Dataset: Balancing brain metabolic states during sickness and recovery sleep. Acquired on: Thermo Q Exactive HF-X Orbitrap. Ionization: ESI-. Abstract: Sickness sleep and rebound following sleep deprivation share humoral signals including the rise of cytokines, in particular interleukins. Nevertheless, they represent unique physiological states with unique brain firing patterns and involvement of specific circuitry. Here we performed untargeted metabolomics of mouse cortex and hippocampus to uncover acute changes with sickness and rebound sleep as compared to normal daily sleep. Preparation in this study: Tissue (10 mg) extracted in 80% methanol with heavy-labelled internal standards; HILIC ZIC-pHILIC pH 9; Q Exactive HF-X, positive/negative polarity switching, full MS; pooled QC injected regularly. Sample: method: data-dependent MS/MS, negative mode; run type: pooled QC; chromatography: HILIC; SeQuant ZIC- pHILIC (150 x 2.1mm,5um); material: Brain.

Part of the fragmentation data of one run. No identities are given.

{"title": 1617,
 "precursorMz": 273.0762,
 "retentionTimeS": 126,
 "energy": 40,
 "mass": [61.9882, 116.9284],
 "abundance": [29, 100]}

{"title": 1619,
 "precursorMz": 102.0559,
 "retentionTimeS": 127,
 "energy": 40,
 "mass": [61.9881, 73.0294, 75.8841, 96.0381, 102.0560],
 "abundance": [6, 47, 4, 5, 100]}

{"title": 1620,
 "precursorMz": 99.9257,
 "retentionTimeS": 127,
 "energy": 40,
 "mass": [58.0295, 99.9257],
 "abundance": [8, 100]}

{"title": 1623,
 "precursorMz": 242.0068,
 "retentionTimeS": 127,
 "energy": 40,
 "mass": [61.9882, 180.9990],
 "abundance": [100, 6]}

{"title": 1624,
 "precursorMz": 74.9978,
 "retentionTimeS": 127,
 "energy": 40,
 "mass": [51.6271, 54.1987, 54.8133],
 "abundance": [82, 100, 88]}

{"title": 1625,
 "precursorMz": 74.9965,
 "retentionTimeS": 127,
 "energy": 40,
 "mass": [50.9504, 52.5927],
 "abundance": [100, 100]}

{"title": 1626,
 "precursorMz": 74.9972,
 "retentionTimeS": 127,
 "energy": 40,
 "mass": [59.9669],
 "abundance": [100]}

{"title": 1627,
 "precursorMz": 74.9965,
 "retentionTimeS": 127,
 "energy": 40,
 "mass": [75.0087],
 "abundance": [100]}

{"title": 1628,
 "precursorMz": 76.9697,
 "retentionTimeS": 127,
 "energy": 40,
 "mass": [50.1939, 59.9851, 62.6083, 70.4496, 76.9700],
 "abundance": [1, 22, 1, 1, 100]}

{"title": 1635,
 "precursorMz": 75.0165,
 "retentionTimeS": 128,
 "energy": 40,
 "mass": [50.0990, 53.4311],
 "abundance": [100, 99]}

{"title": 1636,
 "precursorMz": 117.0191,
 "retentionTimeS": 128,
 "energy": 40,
 "mass": [99.9257],
 "abundance": [100]}

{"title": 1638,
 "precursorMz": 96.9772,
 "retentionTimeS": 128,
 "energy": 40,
 "mass": [78.9590, 96.9773],
 "abundance": [100, 4]}

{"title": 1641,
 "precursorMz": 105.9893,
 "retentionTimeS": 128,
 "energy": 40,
 "mass": [59.9963, 78.9590, 105.9894],
 "abundance": [100, 26, 13]}

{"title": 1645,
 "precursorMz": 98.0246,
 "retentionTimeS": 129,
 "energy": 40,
 "mass": [56.2213, 70.0297, 95.5162, 98.0247],
 "abundance": [2, 3, 2, 100]}

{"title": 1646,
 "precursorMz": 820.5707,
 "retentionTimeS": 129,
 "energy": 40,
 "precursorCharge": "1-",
 "mass": [78.9590, 125.0007, 152.9960, 175.0365, 229.7444, 238.0178, 255.2330, 281.2487, 304.2694, 309.2560, 355.0021, 419.2601, 673.4718, 699.5090],
 "abundance": [100, 56, 19, 9, 12, 8, 86, 95, 11, 9, 8, 21, 11, 12]}

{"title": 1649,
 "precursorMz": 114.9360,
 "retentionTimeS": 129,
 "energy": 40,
 "mass": [71.0502, 97.0292, 97.9313, 114.9341],
 "abundance": [5, 1, 21, 100]}

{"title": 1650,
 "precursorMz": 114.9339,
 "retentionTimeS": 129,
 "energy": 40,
 "mass": [71.0503, 97.9313, 114.9341],
 "abundance": [5, 21, 100]}

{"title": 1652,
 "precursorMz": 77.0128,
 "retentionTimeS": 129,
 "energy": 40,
 "mass": [59.9850, 77.0128],
 "abundance": [100, 87]}

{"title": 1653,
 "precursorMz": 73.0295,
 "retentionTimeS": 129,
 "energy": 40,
 "mass": [71.0139, 73.0294],
 "abundance": [1, 100]}

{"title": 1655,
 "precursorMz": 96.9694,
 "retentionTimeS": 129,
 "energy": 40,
 "mass": [78.9590, 96.9696],
 "abundance": [100, 19]}

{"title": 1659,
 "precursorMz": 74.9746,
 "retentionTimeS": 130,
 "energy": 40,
 "mass": [56.7935, 59.0314],
 "abundance": [100, 85]}

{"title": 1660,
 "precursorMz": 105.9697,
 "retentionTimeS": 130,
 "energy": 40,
 "mass": [59.9963, 78.9590],
 "abundance": [100, 32]}

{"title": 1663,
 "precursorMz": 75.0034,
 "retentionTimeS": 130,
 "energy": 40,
 "mass": [59.9671],
 "abundance": [100]}

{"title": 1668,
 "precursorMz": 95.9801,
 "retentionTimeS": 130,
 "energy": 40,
 "mass": [77.9695, 78.9589, 95.9802],
 "abundance": [100, 21, 42]}

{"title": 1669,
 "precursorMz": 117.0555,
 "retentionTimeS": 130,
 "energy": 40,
 "mass": [99.9257],
 "abundance": [100]}

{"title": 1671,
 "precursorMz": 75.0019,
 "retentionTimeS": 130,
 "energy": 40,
 "mass": [59.9669],
 "abundance": [100]}

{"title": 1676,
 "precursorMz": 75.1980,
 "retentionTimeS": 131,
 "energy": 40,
 "mass": [74.6613, 75.0087, 84.7694, 179.2778],
 "abundance": [6, 100, 6, 7]}

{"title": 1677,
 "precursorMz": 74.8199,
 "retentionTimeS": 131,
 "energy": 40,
 "mass": [54.4458],
 "abundance": [100]}

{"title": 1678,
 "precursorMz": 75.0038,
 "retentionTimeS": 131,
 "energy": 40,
 "mass": [50.7051, 51.1814],
 "abundance": [88, 100]}

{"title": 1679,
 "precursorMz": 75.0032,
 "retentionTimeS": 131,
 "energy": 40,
 "mass": [52.4804, 56.4023],
 "abundance": [100, 82]}

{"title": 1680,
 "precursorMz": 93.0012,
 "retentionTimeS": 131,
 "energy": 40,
 "mass": [65.0395, 73.0115, 74.9907, 76.9876, 93.0014],
 "abundance": [23, 31, 100, 54, 33]}

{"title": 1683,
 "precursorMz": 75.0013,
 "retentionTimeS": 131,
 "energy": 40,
 "mass": [59.9670],
 "abundance": [100]}

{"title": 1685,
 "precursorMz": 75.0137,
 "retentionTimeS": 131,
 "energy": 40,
 "mass": [59.9671],
 "abundance": [100]}

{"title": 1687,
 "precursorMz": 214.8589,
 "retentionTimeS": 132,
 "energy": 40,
 "mass": [97.9311, 114.9340, 116.9285, 197.8566, 214.8593],
 "abundance": [4, 42, 37, 100, 67]}

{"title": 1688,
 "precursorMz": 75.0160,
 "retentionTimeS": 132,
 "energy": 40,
 "mass": [59.9671],
 "abundance": [100]}

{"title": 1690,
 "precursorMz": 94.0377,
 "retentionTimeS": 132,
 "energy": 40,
 "mass": [66.0349, 74.0108, 75.9903, 76.9700, 94.0378],
 "abundance": [9, 3, 4, 64, 100]}

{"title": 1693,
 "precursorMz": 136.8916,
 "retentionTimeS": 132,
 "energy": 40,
 "mass": [79.9571, 93.0344, 99.9256, 108.0216, 111.9371, 136.8917],
 "abundance": [2, 15, 3, 3, 3, 100]}

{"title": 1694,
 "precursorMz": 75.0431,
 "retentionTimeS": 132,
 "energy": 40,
 "mass": [59.9671],
 "abundance": [100]}

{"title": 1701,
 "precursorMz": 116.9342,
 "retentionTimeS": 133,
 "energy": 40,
 "mass": [99.9257],
 "abundance": [100]}

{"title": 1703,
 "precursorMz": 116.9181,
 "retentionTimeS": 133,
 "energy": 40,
 "mass": [99.9257],
 "abundance": [100]}

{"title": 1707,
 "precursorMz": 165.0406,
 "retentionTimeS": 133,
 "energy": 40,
 "mass": [74.9907, 79.9573, 121.0294, 149.0094, 165.0409],
 "abundance": [8, 32, 9, 100, 21]}

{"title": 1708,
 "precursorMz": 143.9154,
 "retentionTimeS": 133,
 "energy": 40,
 "mass": [99.9257, 143.9157],
 "abundance": [100, 11]}

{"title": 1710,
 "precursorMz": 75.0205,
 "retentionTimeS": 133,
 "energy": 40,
 "mass": [75.0088, 141.1410, 298.2860, 332.0727],
 "abundance": [100, 7, 8, 7]}

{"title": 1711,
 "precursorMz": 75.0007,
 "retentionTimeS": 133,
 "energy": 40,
 "mass": [68.5203],
 "abundance": [100]}

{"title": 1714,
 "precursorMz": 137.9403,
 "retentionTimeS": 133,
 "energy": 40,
 "mass": [108.0216, 111.9374, 137.9410],
 "abundance": [100, 18, 7]}

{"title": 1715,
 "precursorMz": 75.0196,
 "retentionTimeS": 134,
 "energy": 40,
 "mass": [59.9670],
 "abundance": [100]}

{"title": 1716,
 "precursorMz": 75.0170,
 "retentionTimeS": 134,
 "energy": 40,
 "mass": [59.9672],
 "abundance": [100]}

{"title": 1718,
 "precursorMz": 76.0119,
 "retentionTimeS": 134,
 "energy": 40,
 "mass": [53.9839, 58.7776, 69.0457, 76.0120],
 "abundance": [12, 10, 11, 100]}

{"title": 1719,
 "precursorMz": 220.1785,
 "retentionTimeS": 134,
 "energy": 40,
 "mass": [55.0441, 116.9282, 117.9280, 133.0658, 148.0530, 166.0537, 202.8496, 205.1231, 220.1784],
 "abundance": [1, 2, 1, 1, 5, 1, 2, 22, 100]}

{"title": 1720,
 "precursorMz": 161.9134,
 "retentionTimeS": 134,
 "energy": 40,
 "mass": [115.9206, 161.9136],
 "abundance": [100, 17]}

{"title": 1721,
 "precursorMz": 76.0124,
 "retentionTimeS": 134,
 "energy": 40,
 "mass": [52.9654, 60.9667, 61.8998, 70.2042, 76.0120],
 "abundance": [1, 3, 1, 1, 100]}
